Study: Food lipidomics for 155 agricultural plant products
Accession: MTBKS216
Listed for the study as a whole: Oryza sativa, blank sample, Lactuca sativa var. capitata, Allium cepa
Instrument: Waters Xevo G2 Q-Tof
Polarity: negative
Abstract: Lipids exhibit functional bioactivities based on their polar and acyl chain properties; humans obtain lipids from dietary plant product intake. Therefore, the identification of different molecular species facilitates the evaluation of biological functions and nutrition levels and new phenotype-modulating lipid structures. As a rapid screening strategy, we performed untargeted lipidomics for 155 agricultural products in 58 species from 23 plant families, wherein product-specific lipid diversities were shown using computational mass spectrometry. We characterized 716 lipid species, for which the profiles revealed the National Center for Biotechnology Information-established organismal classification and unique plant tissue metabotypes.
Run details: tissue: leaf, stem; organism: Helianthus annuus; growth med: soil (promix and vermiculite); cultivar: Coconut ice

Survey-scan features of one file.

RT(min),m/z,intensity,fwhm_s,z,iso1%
0.17,134.865,3.0e2,4,-,-
0.17,187.860,2.6e2,1,-,-
0.18,206.971,2.6e2,2,-,-
0.18,137.008,3.5e2,2,-,-
0.18,223.835,1.9e2,2,-,-
0.19,100.932,2.9e2,1,-,-
0.19,255.822,4.0e2,1,-,-
0.19,228.958,1.9e2,2,-,-
0.20,160.837,2.4e2,2,-,-
0.20,320.720,2.8e2,3,-,-
0.21,109.041,4.8e2,6,-,-
0.21,206.975,3.4e2,3,-,-
0.21,180.839,5.8e2,3,-,-
0.21,162.837,2.9e2,1,-,-
0.23,180.925,3.1e2,1,-,-
0.23,158.983,2.4e2,1,-,-
0.24,101.024,4.1e2,2,-,-
0.25,143.035,3.9e2,3,-,-
0.26,113.023,4.8e2,7,-,-
0.26,357.055,4.2e2,11,-,-
0.26,249.111,6.7e2,7,-,-
0.26,145.948,5.2e2,3,-,-
0.26,521.198,4.5e2,9,-,-
0.26,581.196,2.1e2,5,-,-
0.29,137.025,7.0e2,8,-,-
0.29,111.010,5.9e2,7,-,-
0.29,383.138,4.3e2,5,-,-
0.29,259.030,3.3e2,7,-,-
0.29,100.051,2.9e2,8,-,-
0.29,219.103,2.7e2,6,-,-
0.32,359.151,5.4e2,11,-,-
0.32,173.096,2.3e2,10,-,-
0.42,136.862,3.7e2,5,-,-
0.42,477.084,2.8e2,4,-,-
0.43,182.921,5.9e2,3,-,-
0.43,144.881,2.3e2,5,-,-
0.43,142.879,1.6e2,4,-,-
0.45,361.168,3.6e2,6,-,-
0.45,753.301,2.8e2,2,-,-
0.45,502.015,2.7e2,5,-,-
0.45,211.133,3.8e2,2,-,-
0.45,137.011,3.3e2,2,-,-
0.45,816.320,3.0e2,2,-,-
0.45,773.409,1.5e2,4,-,-
0.45,206.973,3.3e2,10,-,-
0.45,374.102,1.6e2,3,-,-
0.46,160.841,2.4e2,4,-,-
0.46,187.863,2.3e2,2,-,-
0.47,210.960,2.2e2,2,-,-
0.47,373.096,6.0e2,2,-,-
0.48,228.133,4.9e2,3,-,-
0.48,475.194,3.9e2,2,-,-
0.48,307.121,2.2e2,3,-,-
0.48,182.841,1.7e2,1,-,-
0.48,426.255,4.6e2,2,-,-
0.48,834.396,2.0e2,2,-,-
0.48,322.711,2.0e2,2,-,-
0.48,817.388,1.7e2,1,-,-
0.48,817.307,1.7e2,6,-,-
0.48,183.141,5.1e2,3,-,-
0.49,219.845,5.9e2,2,-,-
0.49,329.068,2.8e2,3,-,-
0.50,797.321,3.2e2,3,-,-
0.50,799.311,2.9e2,2,-,-
0.50,426.247,2.4e2,3,-,-
0.50,397.140,2.1e2,2,-,-
0.50,345.063,5.6e2,2,-,-
0.50,195.812,3.4e2,4,-,-
0.51,100.933,2.9e2,4,-,-
0.51,158.976,5.5e2,2,-,-
0.51,299.006,2.1e2,3,-,-
0.51,798.302,2.2e2,2,-,-
0.51,162.836,2.1e2,6,-,-
0.51,415.229,1.5e2,2,-,-
0.52,421.147,3.7e2,2,-,-
0.52,931.144,3.4e2,2,-,-
0.52,818.311,2.3e2,2,-,-
0.52,134.867,2.2e2,3,-,-
0.52,275.092,1.6e2,2,-,-
0.52,504.117,1.5e2,3,-,-
0.53,160.841,2.4e2,2,-,-
0.53,361.171,2.0e2,2,-,-
0.53,818.324,3.5e2,2,-,-
0.54,100.930,4.4e2,1,-,-
0.54,221.841,4.3e2,5,-,-
0.54,206.976,2.1e2,2,-,-
0.54,322.718,1.8e2,1,-,-
0.54,255.818,2.2e2,3,-,-
0.54,807.384,1.9e2,2,-,-
0.54,426.264,1.5e2,4,-,-
0.55,299.096,4.8e2,1,-,-
0.55,132.870,3.2e2,3,-,-
0.55,144.881,3.1e2,1,-,-
0.55,255.823,2.9e2,3,-,-
0.55,137.006,2.7e2,2,-,-
0.55,142.883,1.8e2,3,-,-
0.55,210.951,3.8e2,7,-,-
0.55,252.992,2.5e2,2,-,-
0.55,174.953,1.6e2,2,-,-
0.56,109.041,7.0e2,5,-,-
0.56,790.284,5.3e2,2,-,-
0.56,206.971,3.6e2,7,-,-
0.56,197.808,2.7e2,1,-,-
0.57,324.717,2.6e2,3,-,-
0.57,239.067,3.6e2,3,-,-
0.58,754.314,2.6e2,1,-,-
0.58,162.840,2.6e2,3,-,-
0.58,160.844,2.2e2,2,-,-
0.59,504.109,2.6e2,1,-,-
0.59,817.308,2.2e2,5,-,-
0.59,695.471,2.8e2,3,-,-
0.60,199.803,2.4e2,3,-,-
0.60,134.867,2.2e2,3,-,-
0.60,133.040,2.0e2,3,-,-
0.60,137.011,2.0e2,3,-,-
0.61,109.043,6.0e2,2,-,-
0.61,341.047,4.9e2,1,-,-
0.61,425.267,3.0e2,2,-,-
0.62,263.890,1.5e2,4,-,-
0.63,322.713,2.7e2,2,-,-
0.63,223.840,2.1e2,2,-,-
0.63,221.844,6.6e2,3,-,-
0.63,197.806,3.8e2,3,-,-
0.63,178.977,2.3e2,1,-,-
0.64,671.466,3.6e2,2,-,-
0.64,755.331,1.6e2,2,-,-
0.65,816.300,4.5e2,2,-,-
0.65,789.291,2.9e2,4,-,-
0.65,180.840,6.7e2,7,-,-
0.65,206.973,3.3e2,4,-,-
0.65,141.864,1.8e2,4,-,-
0.66,109.040,6.7e2,2,-,-
0.66,377.161,1.7e2,2,-,-
0.66,137.010,2.5e2,3,-,-
0.66,106.039,1.6e2,2,-,-
0.67,221.841,6.9e2,5,-,-
0.68,162.841,1.6e2,2,-,-
0.69,132.871,2.2e2,2,-,-
0.69,197.808,2.5e2,2,-,-
0.69,162.982,2.3e2,2,-,-
0.70,293.176,5.2e2,2,-,-
0.70,299.003,1.6e2,3,-,-
0.71,236.106,2.4e2,2,-,-
0.72,210.953,4.2e2,5,-,-
0.72,257.818,4.2e2,2,-,-
0.72,134.862,2.1e2,2,-,-
0.72,178.979,1.9e2,1,-,-
0.72,341.063,1.9e2,1,-,-
0.72,671.471,1.6e2,2,-,-
0.73,210.948,6.3e2,2,-,-
0.73,134.859,1.9e2,2,-,-
0.74,341.050,2.7e2,1,-,-
0.75,134.869,1.7e2,2,-,-
0.75,100.935,4.7e2,2,-,-
0.75,142.877,1.8e2,1,-,-
0.75,695.474,2.7e2,3,-,-
0.75,255.819,2.3e2,3,-,-
0.76,123.055,2.0e2,1,-,-
0.77,261.894,2.7e2,1,-,-
0.77,134.865,2.7e2,2,-,-
0.77,257.823,2.1e2,2,-,-
0.77,197.811,1.7e2,2,-,-
0.77,144.879,1.7e2,1,-,-
0.78,256.952,2.7e2,1,-,-
0.78,341.052,2.0e2,2,-,-
0.78,102.947,1.5e2,1,-,-
0.78,293.177,5.7e2,3,-,-
0.78,158.975,3.4e2,1,-,-
0.79,167.031,2.3e2,1,-,-
0.79,197.807,5.0e2,4,-,-
0.79,345.063,1.8e2,4,-,-
0.80,100.931,3.0e2,2,-,-
0.80,221.844,5.7e2,5,-,-
0.80,695.463,4.2e2,1,-,-
0.80,671.468,2.6e2,2,-,-
0.80,144.883,2.2e2,4,-,-
0.80,320.722,2.1e2,2,-,-
0.80,178.981,1.9e2,2,-,-
0.81,142.883,1.5e2,1,-,-
0.81,195.816,1.7e2,2,-,-
0.82,132.868,2.8e2,1,-,-
0.82,160.843,1.6e2,2,-,-
0.82,160.837,3.2e2,2,-,-
0.82,261.891,2.4e2,1,-,-
0.82,341.045,1.6e2,5,-,-
0.82,125.873,1.7e2,2,-,-
0.83,257.821,3.4e2,1,-,-
0.83,195.813,4.6e2,3,-,-
0.84,322.715,3.3e2,1,-,-
0.84,178.975,1.6e2,1,-,-
0.85,295.047,1.8e2,1,-,-
0.85,320.714,2.9e2,4,-,-
0.85,123.056,1.8e2,3,-,-
0.85,197.811,2.8e2,2,-,-
0.86,210.948,4.5e2,2,-,-
0.87,107.024,1.5e2,1,-,-
0.87,257.816,2.8e2,3,-,-
0.88,318.721,3.1e2,1,-,-
0.88,144.881,2.2e2,3,-,-
0.88,791.379,1.9e2,2,-,-
0.89,132.869,3.4e2,2,-,-
0.89,197.806,3.1e2,2,-,-
0.89,178.980,1.8e2,1,-,-
0.89,134.864,6.3e2,2,-,-
0.89,137.010,1.7e2,2,-,-
0.89,142.885,2.2e2,2,-,-
0.90,162.835,2.3e2,2,-,-
0.90,197.811,2.9e2,2,-,-
0.90,252.999,1.7e2,5,-,-
0.91,109.040,4.8e2,11,-,-
0.91,125.874,1.6e2,2,-,-
0.91,206.967,5.0e2,3,-,-
0.91,341.053,2.2e2,3,-,-
0.92,755.400,4.4e2,1,-,-
0.92,158.976,3.2e2,2,-,-
0.92,136.050,2.0e2,2,-,-
0.92,195.815,1.8e2,1,-,-
0.92,265.151,4.3e2,2,-,-
0.92,255.819,2.8e2,2,-,-
0.93,178.977,3.6e2,3,-,-
0.93,210.949,6.6e2,4,-,-
0.93,320.722,2.1e2,2,-,-
0.94,261.894,2.7e2,3,-,-
0.94,197.804,4.0e2,3,-,-
0.94,109.043,2.4e2,2,-,-
0.94,295.043,2.3e2,5,-,-
0.94,187.863,1.7e2,4,-,-
0.95,324.713,1.8e2,3,-,-
0.95,265.144,2.9e2,4,-,-
0.96,693.447,2.3e2,1,-,-
0.96,199.804,1.5e2,3,-,-
0.97,142.877,1.8e2,5,-,-
0.98,162.843,1.6e2,4,-,-
0.98,261.889,2.1e2,3,-,-
0.99,100.931,3.7e2,5,-,-
0.99,223.839,2.2e2,4,-,-
0.99,158.976,2.1e2,5,-,-
0.99,162.837,1.5e2,1,-,-
0.99,256.951,1.5e2,2,-,-
0.99,199.810,1.6e2,2,-,-
1.00,206.969,2.4e2,3,-,-
1.01,255.822,4.3e2,2,-,-
1.01,134.867,2.9e2,1,-,-
1.01,182.836,1.5e2,3,-,-
1.01,322.717,2.5e2,2,-,-
1.01,194.086,2.1e2,1,-,-
1.02,197.809,4.0e2,3,-,-
1.02,341.054,1.8e2,1,-,-
1.02,106.038,1.6e2,2,-,-
1.02,142.884,1.6e2,2,-,-
1.03,199.807,1.9e2,5,-,-
1.03,160.841,2.6e2,5,-,-
1.04,417.261,2.2e2,1,-,-
1.04,137.012,1.5e2,2,-,-
1.05,221.843,6.7e2,4,-,-
1.05,144.882,1.9e2,2,-,-
1.05,252.988,1.7e2,3,-,-
1.05,195.813,5.0e2,2,-,-
1.06,125.876,2.0e2,3,-,-
1.06,134.867,1.5e2,2,-,-
1.06,257.821,2.8e2,3,-,-
1.06,109.044,4.0e2,3,-,-
1.06,178.980,2.2e2,5,-,-
1.06,324.712,1.7e2,3,-,-
1.06,174.956,1.7e2,3,-,-
1.07,210.948,2.8e2,3,-,-
1.08,255.821,2.3e2,2,-,-
1.08,693.446,1.5e2,2,-,-
1.08,100.934,6.7e2,1,-,-
1.09,695.467,1.6e2,6,-,-
1.10,206.973,3.2e2,3,-,-
1.10,672.467,2.4e2,2,-,-
1.10,417.265,1.8e2,2,-,-
1.10,144.885,1.7e2,3,-,-
1.11,320.717,2.5e2,2,-,-
1.11,132.867,1.9e2,4,-,-
1.11,671.465,2.5e2,3,-,-
1.12,297.873,1.7e2,3,-,-
1.13,309.177,2.9e2,2,-,-
1.13,324.711,1.5e2,2,-,-
1.13,144.924,1.7e2,2,-,-
1.15,210.951,3.5e2,4,-,-
1.15,320.717,2.7e2,2,-,-
1.15,160.844,2.2e2,5,-,-
1.15,199.806,1.5e2,2,-,-
1.15,178.977,1.6e2,3,-,-
1.16,299.006,2.0e2,2,-,-
1.16,106.043,1.6e2,3,-,-
1.16,197.804,3.0e2,2,-,-
1.16,162.839,1.5e2,3,-,-
1.16,223.843,1.5e2,2,-,-
1.16,693.441,2.2e2,2,-,-
1.16,695.464,1.6e2,3,-,-
1.17,293.210,2.4e2,3,-,-
1.17,309.170,2.0e2,2,-,-
1.18,144.881,1.7e2,4,-,-
1.18,195.807,2.6e2,2,-,-
1.19,158.975,2.4e2,3,-,-
1.19,109.040,4.7e2,5,-,-
1.19,197.808,4.0e2,4,-,-
1.19,123.054,1.6e2,3,-,-
1.20,696.456,1.8e2,3,-,-
1.20,305.936,1.5e2,2,-,-
1.20,137.010,1.9e2,1,-,-
1.21,255.825,2.7e2,2,-,-
1.21,195.812,4.4e2,1,-,-
1.22,107.026,1.6e2,1,-,-
1.23,132.866,1.5e2,3,-,-
1.23,722.371,5.1e2,3,-,-
1.23,675.359,5.0e2,4,1,52
1.24,137.006,4.5e2,1,-,-
1.24,293.213,3.4e2,2,-,-
1.24,322.715,2.9e2,4,-,-
1.24,671.452,2.6e2,2,-,-
1.24,144.922,3.5e2,2,-,-
1.24,693.453,1.9e2,2,-,-
1.24,162.833,1.5e2,3,-,-
1.25,257.820,3.2e2,3,-,-
1.26,210.949,4.1e2,4,-,-
1.26,221.842,6.8e2,7,-,-
1.26,711.335,2.1e2,1,-,-
1.26,158.978,4.1e2,1,-,-
1.27,109.040,4.5e2,4,-,-
1.27,195.809,3.8e2,2,-,-
1.27,695.472,3.3e2,1,-,-
1.28,180.836,6.0e2,3,-,-
1.28,320.716,3.1e2,3,-,-
1.28,178.972,2.8e2,1,-,-
1.28,723.374,1.6e2,3,-,-
1.28,142.883,2.2e2,3,-,-
1.28,144.879,2.1e2,1,-,-
1.28,693.449,1.9e2,1,-,-
1.29,199.807,3.1e2,4,-,-
1.29,671.473,2.8e2,2,-,-
1.30,180.840,6.3e2,4,-,-
1.30,695.464,2.6e2,2,-,-
1.31,675.351,4.1e2,2,-,-
1.31,158.976,2.5e2,2,-,-
1.31,318.718,1.8e2,6,-,-
1.31,223.842,2.2e2,1,-,-
1.32,123.056,2.4e2,5,-,-
1.32,693.443,2.1e2,4,-,-
1.32,109.037,7.0e2,3,-,-
1.32,132.866,1.9e2,3,-,-
1.32,303.943,1.6e2,2,-,-
1.33,255.824,3.8e2,2,-,-
1.33,320.717,2.9e2,4,-,-
1.33,257.814,4.1e2,3,-,-
1.34,722.361,3.1e2,3,-,-
1.34,671.465,3.5e2,1,-,-
1.34,162.842,2.5e2,3,-,-
1.34,180.841,4.5e2,1,-,-
1.35,210.950,3.0e2,4,-,-
1.35,206.971,2.6e2,1,-,-
1.35,676.373,1.5e2,2,-,-
1.35,178.979,2.8e2,1,-,-
1.35,341.042,2.5e2,1,-,-
1.35,160.841,2.2e2,4,-,-
1.36,255.817,3.2e2,1,-,-
1.36,197.808,3.1e2,3,-,-
1.36,257.818,2.8e2,2,-,-
1.36,162.838,2.7e2,1,-,-
1.36,144.879,2.0e2,1,-,-
1.37,187.856,2.0e2,2,-,-
1.37,123.056,2.2e2,2,-,-
1.38,195.811,4.2e2,2,-,-
1.38,217.845,2.4e2,1,-,-
1.38,134.864,2.2e2,2,-,-
1.38,144.884,1.9e2,2,-,-
1.38,167.874,1.7e2,2,-,-
1.39,474.259,5.3e2,4,-,-
1.39,180.837,4.8e2,3,-,-
1.39,252.997,1.7e2,3,-,-
1.39,341.052,1.5e2,2,-,-
1.40,127.870,1.9e2,2,-,-
1.40,255.823,2.2e2,2,-,-
1.40,197.811,2.1e2,2,-,-
1.41,144.880,1.9e2,2,-,-
1.42,210.950,2.5e2,2,-,-
1.42,562.321,2.8e2,1,-,-
1.43,223.844,2.0e2,3,-,-
1.44,109.041,4.4e2,6,-,-
1.44,695.474,3.9e2,1,-,-
1.44,255.820,4.1e2,5,-,-
1.44,295.227,3.0e2,2,-,-
1.45,206.969,1.6e2,4,-,-
1.45,320.718,4.6e2,3,-,-
1.45,562.313,2.3e2,3,-,-
1.45,199.802,1.5e2,2,-,-
1.47,257.815,1.8e2,2,-,-
1.47,210.947,5.2e2,5,-,-
1.47,263.890,2.4e2,1,-,-
1.47,106.041,2.0e2,4,-,-
1.48,550.283,5.8e2,3,-,-
1.48,295.230,3.5e2,3,-,-
1.48,671.464,2.8e2,5,-,-
1.48,482.253,2.3e2,2,-,-
1.48,674.141,3.8e2,2,-,-
1.48,676.148,2.8e2,8,-,-
1.48,197.812,2.2e2,4,-,-
